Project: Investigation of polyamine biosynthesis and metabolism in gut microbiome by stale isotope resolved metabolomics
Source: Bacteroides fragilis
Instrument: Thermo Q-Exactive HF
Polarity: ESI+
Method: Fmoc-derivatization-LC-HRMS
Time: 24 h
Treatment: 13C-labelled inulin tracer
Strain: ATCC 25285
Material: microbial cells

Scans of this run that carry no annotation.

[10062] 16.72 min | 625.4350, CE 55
[56.9656, 61]
[84.9603, 16]
[158.9283, 8]
[176.9388, 11]
[232.9286, 13]
[281.1799, 13]
[299.1895, 100]
[317.2002, 75]
[322.2057, 15]
[340.2163, 13]

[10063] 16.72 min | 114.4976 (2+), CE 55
[56.9656, 11]
[69.0706, 11]
[71.0941, 9]
[72.0815, 11]
[72.9379, 100]
[79.0548, 19]
[90.9483, 46]
[96.0814, 11]
[204.6729, 19]
[204.6845, 13]

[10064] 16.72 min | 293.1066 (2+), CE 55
[56.9657, 10]
[84.9603, 11]
[178.0779, 85]
[179.0860, 100]
[180.0891, 13]
[183.0444, 11]
[185.0601, 7]
[203.0704, 42]
[221.0814, 15]
[226.0866, 7]

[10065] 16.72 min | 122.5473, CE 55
[80.9319, 20]
[82.0145, 46]
[92.8962, 16]
[98.9424, 21]
[100.0249, 100]
[118.0353, 60]

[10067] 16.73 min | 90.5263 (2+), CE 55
[58.9012, 88]
[65.6443, 88]
[68.4796, 100]
[71.1889, 91]
[80.7773, 85]
[88.5311, 81]
[95.0074, 91]
[111.1859, 85]
[116.8479, 85]
[132.2652, 83]

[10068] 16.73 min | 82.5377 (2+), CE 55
[56.0503, 8]
[56.9656, 100]
[58.5054, 5]
[67.5106, 23]
[71.0298, 10]
[76.5159, 9]
[79.0184, 6]

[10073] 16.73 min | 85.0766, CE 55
[56.9656, 100]
[71.9527, 20]

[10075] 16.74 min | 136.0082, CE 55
[68.0503, 47]
[84.9276, 59]
[91.0550, 100]
[93.0580, 46]
[95.0610, 71]
[96.0689, 49]
[109.0112, 57]
[109.0765, 55]
[116.0347, 34]

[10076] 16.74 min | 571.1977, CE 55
[84.9604, 55]
[158.9280, 49]
[176.9385, 100]
[190.9540, 36]
[194.9492, 34]
[204.9333, 38]
[232.9284, 41]
[246.9439, 42]
[250.9390, 28]
[264.9539, 23]

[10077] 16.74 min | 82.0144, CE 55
[56.0503, 7]
[56.9656, 100]
[79.0185, 8]

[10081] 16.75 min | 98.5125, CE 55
[56.9656, 100]

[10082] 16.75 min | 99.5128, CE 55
[58.0296, 100]
[69.0343, 43]
[89.0028, 14]

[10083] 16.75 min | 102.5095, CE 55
[56.9656, 100]
[58.9872, 26]
[58.9950, 26]
[68.0647, 30]
[79.0185, 42]
[88.0237, 30]
[97.0080, 34]

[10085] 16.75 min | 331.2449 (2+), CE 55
[56.9656, 44]
[57.0707, 29]
[71.0863, 18]
[81.0705, 16]
[95.0861, 20]
[149.0124, 23]
[178.0780, 21]
[179.0859, 45]
[299.1896, 100]
[317.2002, 83]

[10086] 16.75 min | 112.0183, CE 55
[65.9042, 56]
[65.9234, 57]
[66.9742, 49]
[88.9909, 78]
[102.0225, 100]
[107.0012, 72]

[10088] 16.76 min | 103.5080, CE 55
[62.9299, 100]
[65.6369, 11]
[68.2542, 11]
[71.1218, 15]
[71.1240, 13]
[71.1340, 12]
[74.1157, 13]
[80.7023, 12]
[84.3570, 12]
[101.7448, 12]

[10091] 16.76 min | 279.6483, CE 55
[56.9656, 11]
[84.9603, 100]
[102.9708, 19]
[120.9811, 6]
[125.9866, 5]
[149.0235, 7]
[178.0779, 35]
[179.0860, 31]

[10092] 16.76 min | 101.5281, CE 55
[56.9656, 100]
[70.9489, 76]
[92.9224, 76]

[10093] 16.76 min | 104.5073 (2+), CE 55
[62.9298, 100]
[63.9294, 6]
[81.5263, 4]
[84.9604, 4]
[90.5314, 23]
[91.4820, 6]
[97.0082, 6]
[99.5366, 13]
[121.9665, 19]
[207.1340, 5]

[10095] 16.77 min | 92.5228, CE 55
[52.0191, 100]
[68.4274, 26]
[68.5754, 23]
[71.3876, 23]
[71.4520, 26]
[81.9965, 22]
[90.5316, 25]
[91.0019, 52]

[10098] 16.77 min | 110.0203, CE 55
[68.9529, 53]
[68.9829, 12]
[82.0144, 6]
[86.9933, 40]
[88.0048, 4]
[100.0249, 47]
[105.0038, 100]
[106.0044, 7]
[108.0392, 5]

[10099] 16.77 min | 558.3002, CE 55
[84.9604, 91]
[116.9864, 29]
[158.9277, 54]
[176.9387, 61]
[178.0780, 36]
[179.0855, 61]
[204.9074, 100]
[232.9283, 56]
[304.8655, 40]
[304.8829, 36]

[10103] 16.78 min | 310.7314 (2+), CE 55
[56.9656, 46]
[57.0707, 19]
[81.0705, 24]
[95.0861, 18]
[178.0779, 47]
[179.0858, 100]
[258.9378, 24]
[286.9325, 26]
[299.1895, 67]
[317.2003, 51]

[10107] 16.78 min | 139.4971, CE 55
[56.9657, 18]
[57.9356, 52]
[65.9761, 7]
[65.9984, 7]
[71.9196, 7]
[98.9621, 13]
[98.9760, 29]
[116.9724, 100]
[116.9864, 25]
[134.9968, 16]

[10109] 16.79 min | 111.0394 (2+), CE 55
[61.0562, 47]
[68.4747, 54]
[71.4004, 46]
[77.5154, 41]
[86.9933, 63]
[98.8273, 41]
[105.0036, 45]
[119.7354, 40]
[133.5679, 45]
[206.9107, 100]

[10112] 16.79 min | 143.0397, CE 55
[56.9656, 7]
[84.9603, 100]
[97.0081, 6]
[102.9708, 11]
[116.0023, 6]
[120.0238, 4]
[138.0343, 14]

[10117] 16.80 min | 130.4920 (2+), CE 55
[68.9528, 12]
[78.9977, 24]
[80.9320, 18]
[88.1127, 23]
[88.9532, 46]
[97.0081, 100]
[102.9120, 9]
[106.9636, 8]
[120.0239, 28]
[121.9582, 15]

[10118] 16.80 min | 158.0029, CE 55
[74.9383, 5]
[78.9977, 31]
[97.0081, 100]
[106.9924, 33]
[120.0239, 11]
[125.0028, 53]
[130.0081, 6]
[148.0186, 6]

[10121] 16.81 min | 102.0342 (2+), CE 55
[60.9874, 19]
[65.7469, 14]
[65.7749, 12]
[68.3077, 14]
[71.2820, 13]
[78.9977, 45]
[84.5193, 13]
[84.5649, 14]
[97.0082, 100]
[119.0797, 13]

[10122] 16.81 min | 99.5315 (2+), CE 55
[57.9085, 26]
[58.0296, 100]
[61.0582, 26]
[61.1116, 29]
[63.4095, 27]
[69.0342, 65]
[72.3303, 26]
[82.0657, 36]
[116.0337, 28]
[146.1612, 26]

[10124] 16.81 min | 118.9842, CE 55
[58.0659, 100]
[59.0738, 97]
[68.9529, 5]
[76.9336, 5]
[84.9604, 9]
[91.0549, 27]

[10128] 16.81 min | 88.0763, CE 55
[60.9584, 1]
[70.0658, 2]
[88.0763, 100]

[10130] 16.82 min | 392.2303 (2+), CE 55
[57.0707, 39]
[81.0705, 13]
[84.0813, 18]
[84.9603, 17]
[147.1170, 67]
[149.0235, 100]
[178.0778, 26]
[179.0859, 38]
[287.0355, 35]
[305.0465, 77]

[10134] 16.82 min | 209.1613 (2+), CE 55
[56.9656, 46]
[81.9636, 36]
[84.9603, 34]
[117.9598, 72]
[123.9738, 100]
[152.9653, 48]
[170.9757, 56]
[179.0859, 38]
[181.0648, 91]
[226.9655, 49]

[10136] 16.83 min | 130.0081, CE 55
[60.9585, 4]
[60.9873, 8]
[68.9528, 4]
[78.9977, 25]
[80.9321, 9]
[88.1127, 6]
[88.9532, 15]
[97.0081, 100]
[120.0239, 25]
[121.9582, 4]

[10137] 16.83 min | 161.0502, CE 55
[97.0081, 5]
[120.0239, 10]
[136.0551, 5]
[138.0343, 100]
[161.0502, 14]

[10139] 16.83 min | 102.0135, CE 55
[60.9873, 15]
[78.9977, 36]
[97.0081, 100]

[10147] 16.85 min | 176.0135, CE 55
[67.9251, 15]
[84.9277, 81]
[97.0081, 20]
[102.9381, 32]
[125.9539, 100]
[134.9541, 29]
[138.0343, 38]
[143.9643, 19]
[148.0186, 17]
[152.9646, 81]

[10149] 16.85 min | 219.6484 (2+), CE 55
[56.9656, 57]
[84.9604, 81]
[149.0124, 58]
[152.9652, 65]
[170.9758, 68]
[178.0779, 61]
[179.0858, 82]
[192.0334, 69]
[196.9328, 72]
[208.9551, 100]

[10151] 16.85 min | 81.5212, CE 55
[56.9656, 100]
[71.0299, 5]
[79.0186, 7]

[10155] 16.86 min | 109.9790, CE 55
[67.9525, 7]
[68.9528, 100]
[68.9829, 7]
[86.9933, 16]
[100.0249, 14]
[105.0037, 31]

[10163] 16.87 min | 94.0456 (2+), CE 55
[71.0299, 31]
[80.9322, 18]
[91.0017, 64]
[102.5096, 16]
[121.9582, 55]
[123.9552, 19]
[130.9585, 96]
[132.9555, 31]
[148.9689, 100]
[150.9659, 31]

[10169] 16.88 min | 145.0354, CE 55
[56.9657, 6]
[62.9299, 73]
[78.9977, 7]
[84.9604, 68]
[97.0082, 16]
[102.9707, 10]
[103.9562, 14]
[121.9665, 100]
[122.0196, 43]
[140.0298, 15]

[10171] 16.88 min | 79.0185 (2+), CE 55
[56.9656, 100]
[67.5107, 12]
[71.2765, 9]
[74.1456, 10]
[74.2042, 10]
[76.5159, 36]
[79.0219, 15]
[85.5211, 15]
[97.0081, 61]
[125.0835, 9]

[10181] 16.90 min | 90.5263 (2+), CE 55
[65.7362, 39]
[65.7808, 44]
[65.8046, 53]
[68.4280, 43]
[68.9529, 100]
[71.2762, 41]
[74.2874, 40]
[115.9645, 53]
[173.3839, 41]
[181.1346, 39]

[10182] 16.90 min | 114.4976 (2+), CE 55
[72.9379, 100]
[90.9483, 36]
[108.9585, 4]
[131.9745, 4]

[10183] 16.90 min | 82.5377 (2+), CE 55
[56.9656, 100]
[58.5055, 12]
[67.5107, 18]
[71.0299, 18]
[76.5158, 8]
[79.0185, 6]
[80.0350, 4]
[100.0248, 8]

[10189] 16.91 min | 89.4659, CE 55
[56.9657, 17]
[60.9585, 9]
[67.9525, 9]
[68.9529, 100]
[72.9379, 11]
[87.0047, 22]

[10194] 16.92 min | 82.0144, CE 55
[56.9656, 100]
[71.0299, 7]
[79.0185, 5]

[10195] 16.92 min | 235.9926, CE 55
[84.9604, 22]
[148.0131, 38]
[164.0079, 19]
[166.9714, 12]
[180.0029, 8]
[192.0029, 100]
[194.9664, 13]
[210.0133, 15]
[212.9479, 21]
[235.9927, 14]

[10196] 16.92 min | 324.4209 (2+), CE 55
[81.0706, 29]
[84.0815, 21]
[84.9603, 67]
[145.0498, 30]
[178.0780, 23]
[179.0856, 100]
[202.1077, 25]
[244.9490, 24]
[297.9877, 26]
[300.9512, 55]

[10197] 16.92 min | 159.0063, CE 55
[78.9977, 29]
[97.0080, 100]
[106.9923, 32]
[120.0238, 13]
[125.0027, 46]
[130.0081, 7]
[148.0185, 6]

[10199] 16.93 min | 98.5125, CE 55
[56.9656, 100]

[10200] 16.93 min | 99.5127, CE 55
[58.0296, 100]
[67.9814, 11]
[69.0343, 66]
[82.0658, 14]

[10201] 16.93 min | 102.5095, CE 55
[60.9873, 18]
[78.9977, 38]
[97.0081, 100]

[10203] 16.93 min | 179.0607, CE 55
[84.9604, 7]
[138.0343, 5]
[150.9068, 6]
[151.9079, 10]
[152.9814, 13]
[156.9747, 11]
[156.9869, 6]
[166.9710, 7]
[174.9851, 100]
[179.0609, 35]

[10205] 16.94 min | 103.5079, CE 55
[60.9874, 18]
[62.9299, 43]
[78.9977, 40]
[97.0081, 100]
[99.0039, 4]

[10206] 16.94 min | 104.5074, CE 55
[60.9873, 11]
[62.9299, 83]
[63.9294, 7]
[78.9977, 24]
[97.0082, 100]
[99.0038, 9]

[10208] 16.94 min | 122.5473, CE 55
[63.9294, 6]
[80.9320, 100]
[95.0498, 4]
[98.9424, 30]
[100.0249, 13]
[118.0353, 6]

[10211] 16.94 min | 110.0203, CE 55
[67.9525, 7]
[68.9529, 100]
[86.9934, 6]
[100.0248, 6]
[105.0038, 12]

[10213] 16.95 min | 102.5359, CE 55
[60.9873, 16]
[78.9977, 39]
[97.0081, 100]

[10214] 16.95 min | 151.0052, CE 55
[68.9528, 100]
[86.9934, 9]
[100.0249, 18]
[105.0038, 17]
[105.9635, 12]
[106.9767, 6]
[107.9603, 6]
[118.9843, 10]
[127.9895, 6]
[128.0196, 12]

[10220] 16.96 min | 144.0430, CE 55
[60.9874, 13]
[62.9298, 34]
[78.9977, 28]
[84.9603, 100]
[97.0082, 62]
[102.9708, 12]
[120.0239, 49]
[121.9664, 41]
[122.0196, 25]
[138.0343, 72]

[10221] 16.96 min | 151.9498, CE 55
[68.9528, 100]
[82.0144, 4]
[86.9933, 10]
[100.0248, 19]
[105.0037, 18]
[107.9603, 23]
[118.0352, 4]
[118.9842, 10]
[127.9894, 9]
[128.0195, 12]

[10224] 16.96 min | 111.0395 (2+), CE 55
[68.9529, 100]
[70.9427, 15]
[86.9934, 15]
[88.0048, 20]
[96.5313, 23]
[100.0248, 14]
[105.0036, 26]
[105.5364, 18]
[115.9643, 19]
[206.7760, 21]

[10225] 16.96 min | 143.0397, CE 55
[56.9251, 7]
[60.9873, 21]
[65.9250, 7]
[78.9977, 43]
[84.9604, 22]
[97.0082, 89]
[106.9251, 8]
[110.0034, 7]
[120.0239, 74]
[138.0344, 100]

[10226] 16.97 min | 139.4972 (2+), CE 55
[57.9357, 33]
[65.9357, 12]
[65.9529, 13]
[77.6387, 11]
[77.6647, 11]
[98.8979, 31]
[116.9722, 100]
[174.9851, 63]
[199.8494, 11]
[205.4974, 40]

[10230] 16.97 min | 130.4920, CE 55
[60.9873, 9]
[78.9978, 29]
[97.0082, 100]
[120.0239, 22]

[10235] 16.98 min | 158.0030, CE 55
[60.9873, 4]
[78.9978, 40]
[97.0082, 100]
[106.9924, 41]
[120.0239, 9]
[125.0028, 57]
[130.0083, 5]

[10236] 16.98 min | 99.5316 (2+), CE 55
[58.0296, 100]
[62.9622, 14]
[63.3795, 16]
[69.0342, 68]
[71.0498, 15]
[82.0658, 28]
[91.4196, 15]
[130.1538, 14]
[146.5222, 13]
[162.1737, 12]

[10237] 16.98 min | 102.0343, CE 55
[60.9873, 16]
[78.9978, 41]
[97.0082, 100]

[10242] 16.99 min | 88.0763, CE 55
[65.9205, 1]
[66.9525, 1]
[67.9525, 1]
[70.0659, 1]
[72.0451, 1]
[81.0352, 1]
[88.0763, 100]

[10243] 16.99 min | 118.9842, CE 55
[54.9328, 7]
[58.0660, 100]
[59.0738, 87]
[68.9529, 15]
[76.9338, 9]
[78.9978, 11]
[79.0848, 6]
[91.0548, 33]
[97.0082, 61]
[115.0960, 6]

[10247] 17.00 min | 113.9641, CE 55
[72.9379, 100]
[90.9483, 58]
[97.0082, 4]
[108.9587, 10]
[113.9641, 22]

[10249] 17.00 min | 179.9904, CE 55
[151.9081, 7]
[153.0700, 10]
[156.9747, 12]
[174.9852, 100]
[178.0779, 43]

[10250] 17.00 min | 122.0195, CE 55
[63.9294, 7]
[80.9320, 100]
[95.0496, 5]
[98.9425, 30]
[100.0249, 8]

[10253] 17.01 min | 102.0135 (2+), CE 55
[60.9873, 18]
[78.9977, 41]
[97.0081, 100]
[120.0239, 19]

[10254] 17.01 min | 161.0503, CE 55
[97.0082, 6]
[120.0239, 9]
[138.0343, 100]
[161.0504, 9]

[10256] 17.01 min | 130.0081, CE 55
[60.9873, 8]
[78.9977, 27]
[97.0082, 100]
[120.0239, 26]

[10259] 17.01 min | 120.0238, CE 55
[63.0416, 31]
[63.0637, 34]
[70.9844, 37]
[97.0083, 100]
[120.0239, 65]

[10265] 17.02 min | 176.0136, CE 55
[78.9978, 32]
[84.9277, 36]
[97.0082, 87]
[106.9925, 52]
[125.0029, 100]
[125.9540, 42]
[138.0344, 51]
[148.0187, 34]
[152.9649, 32]
[166.0292, 28]

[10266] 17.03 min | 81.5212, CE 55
[56.9656, 100]
[71.0299, 11]
[79.0186, 6]

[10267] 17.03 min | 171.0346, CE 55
[78.9978, 25]
[80.9320, 17]
[97.0082, 100]
[120.0240, 40]
[121.9583, 15]
[130.0081, 11]
[130.9585, 9]
[138.0343, 15]
[148.0187, 14]
[148.9689, 11]

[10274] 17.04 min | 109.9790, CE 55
[67.9525, 7]
[68.9529, 100]
[100.0249, 5]
[105.0038, 9]

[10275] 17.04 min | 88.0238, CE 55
[60.9585, 28]
[66.9525, 53]
[67.9525, 100]
[70.0659, 42]
[88.0222, 35]

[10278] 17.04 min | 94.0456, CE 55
[62.9299, 4]
[63.9295, 8]
[64.9281, 4]
[67.0551, 5]
[71.0298, 22]
[80.9320, 35]
[81.9966, 14]
[82.9290, 12]
[91.0017, 100]
[92.0002, 28]

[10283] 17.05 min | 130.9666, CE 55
[60.9873, 8]
[71.9301, 4]
[78.9978, 29]
[80.9321, 6]
[97.0082, 100]
[120.0239, 22]
[122.0197, 4]

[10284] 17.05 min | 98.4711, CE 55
[56.9430, 7]
[56.9656, 100]
[68.9529, 34]
[72.9380, 9]

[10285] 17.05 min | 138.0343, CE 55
[55.9352, 100]
[56.9656, 60]
[69.0344, 30]
[77.1110, 33]
[84.9603, 60]
[102.9484, 29]
[124.9865, 29]
[129.9785, 32]
[130.9864, 34]
[133.9920, 45]

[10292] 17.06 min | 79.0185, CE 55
[53.2830, 4]
[53.9310, 4]
[56.9656, 100]
[60.0452, 7]
[60.9874, 13]
[63.1196, 5]
[65.6079, 6]
[67.5107, 13]
[72.9379, 19]
[76.5158, 25]

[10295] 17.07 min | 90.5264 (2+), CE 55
[56.9657, 33]
[68.4688, 8]
[68.9529, 100]
[72.9380, 14]
[76.5160, 12]
[79.0186, 9]
[87.0047, 26]
[88.0051, 8]
[113.9641, 56]
[131.9748, 20]

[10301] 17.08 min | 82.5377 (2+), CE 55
[55.0550, 5]
[56.9656, 100]
[58.5054, 9]
[67.5107, 22]
[71.0299, 40]
[76.5159, 8]
[80.0351, 11]
[82.5377, 9]
[100.0248, 11]
[148.9689, 5]

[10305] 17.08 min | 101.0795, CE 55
[60.9873, 15]
[78.9977, 38]
[97.0081, 100]
[101.0795, 6]

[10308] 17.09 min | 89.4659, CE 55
[56.9657, 12]
[60.9585, 5]
[67.9526, 8]
[68.9529, 100]
[72.9379, 18]
[87.0047, 27]

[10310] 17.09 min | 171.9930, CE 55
[78.9978, 27]
[80.9320, 39]
[89.9405, 19]
[97.0082, 100]
[107.9509, 17]
[120.0239, 40]
[121.9582, 40]
[130.9585, 20]
[148.9689, 33]
[148.9771, 18]

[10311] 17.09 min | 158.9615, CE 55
[78.9977, 45]
[97.0082, 100]
[106.9924, 39]
[120.0239, 7]
[125.0028, 50]
[130.0082, 4]

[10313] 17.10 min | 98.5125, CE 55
[56.9431, 10]
[56.9656, 100]
[68.9528, 23]
[72.9379, 12]
[87.0046, 5]

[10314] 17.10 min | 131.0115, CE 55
[60.9873, 7]
[71.9301, 5]
[78.9978, 26]
[97.0082, 100]
[99.0038, 4]
[120.0240, 24]
[122.0197, 5]

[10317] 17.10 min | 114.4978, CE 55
[72.9379, 100]
[90.9483, 37]

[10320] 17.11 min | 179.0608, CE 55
[151.9080, 7]
[156.9745, 11]
[160.0551, 4]
[174.9851, 100]
[179.0610, 22]
